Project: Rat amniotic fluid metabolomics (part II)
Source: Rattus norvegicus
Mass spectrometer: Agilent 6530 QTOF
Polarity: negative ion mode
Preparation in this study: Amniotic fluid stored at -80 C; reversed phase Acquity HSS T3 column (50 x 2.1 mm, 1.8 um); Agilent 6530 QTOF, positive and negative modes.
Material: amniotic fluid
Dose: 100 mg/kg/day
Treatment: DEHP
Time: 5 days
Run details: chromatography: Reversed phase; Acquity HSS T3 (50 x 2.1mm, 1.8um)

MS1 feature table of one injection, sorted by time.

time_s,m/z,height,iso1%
1354,353.143,2.2e3,-
1354,599.507,2.0e3,53
1354,451.163,1.9e3,-
1354,313.171,1.9e3,-
1354,401.151,1.9e3,-
1354,558.333,1.8e3,-
1354,519.152,1.6e3,43
1354,471.157,1.1e3,-
1354,426.171,9.8e2,-
1354,403.147,9.7e2,-
1354,449.320,9.5e2,-
1355,726.457,3.6e3,42
1355,382.143,1.8e3,-
1355,518.154,1.8e3,-
1355,508.876,1.2e3,-
1355,694.429,1.7e3,39
1355,382.147,1.7e3,-
1355,488.164,1.1e3,-
1355,537.367,9.5e2,-
1355,716.427,8.7e2,-
1356,255.229,2.2e3,-
1356,459.131,9.9e2,-
1356,552.367,3.5e3,36
1356,242.220,3.2e3,16
1356,101.024,2.5e3,14
1356,309.203,2.5e3,-
1356,287.222,2.0e3,-
1356,642.378,1.8e3,44
1356,160.843,1.4e3,-
1356,507.146,1.0e3,-
1356,148.933,1.0e3,-
1356,232.919,9.1e2,-
1356,542.338,9.0e2,-
1356,381.122,9.0e2,-
1357,379.153,1.9e3,-
1357,232.916,1.4e3,-
1357,179.055,1.2e3,-
1357,238.932,1.1e3,-
1357,283.265,1.9e3,-
1357,554.327,1.4e3,39
1357,149.918,1.0e3,-
1358,445.210,2.0e3,-
1358,184.906,9.9e2,-
1358,446.905,8.9e2,-
1358,129.936,3.4e3,-
1358,455.248,1.5e3,33
1358,508.129,1.1e3,-
1358,517.155,1.1e3,-
1358,231.930,9.3e2,-
1358,285.245,8.5e2,-
1359,506.133,1.4e3,-
1359,413.263,1.1e3,-
1359,394.291,1.1e3,-
1359,231.933,9.6e2,-
1359,474.206,9.6e2,-
1359,812.459,8.9e2,-
1359,130.879,8.4e2,-
1359,587.506,3.1e3,42
1359,548.296,2.7e3,-
1359,573.492,2.2e3,58
1359,626.321,1.9e3,-
1359,389.150,1.9e3,-
1359,704.338,1.9e3,-
1359,370.147,1.9e3,-
1359,512.200,1.7e3,-
1359,488.160,1.7e3,-
1359,439.164,1.3e3,-
1359,360.115,1.0e3,-
1359,275.169,9.6e2,-
1359,803.422,8.5e2,-
1360,654.309,2.0e3,43
1360,341.143,1.8e3,30
1360,640.293,1.6e3,-
1360,473.158,1.5e3,-
1360,661.152,1.7e3,-
1360,521.166,1.2e3,-
1360,723.122,1.1e3,-
1360,918.586,1.0e3,-
1361,299.257,3.8e3,-
1361,593.164,3.1e3,36
1361,455.106,2.8e3,-
1361,745.441,2.2e3,54
1361,531.193,2.1e3,-
1361,807.409,2.1e3,-
1361,490.160,2.0e3,-
1361,784.418,1.8e3,-
1361,515.155,1.7e3,-
1361,440.316,1.5e3,-
1361,543.148,1.4e3,-
1361,715.420,3.5e3,-
1361,453.169,3.4e3,34
1361,733.400,2.9e3,-
1361,714.399,2.4e3,-
1361,738.402,2.1e3,-
1361,472.161,1.6e3,-
1361,826.593,1.6e3,-
1361,449.155,1.5e3,-
1361,425.160,1.3e3,-
1361,756.431,1.0e3,-
1361,483.174,8.8e2,-
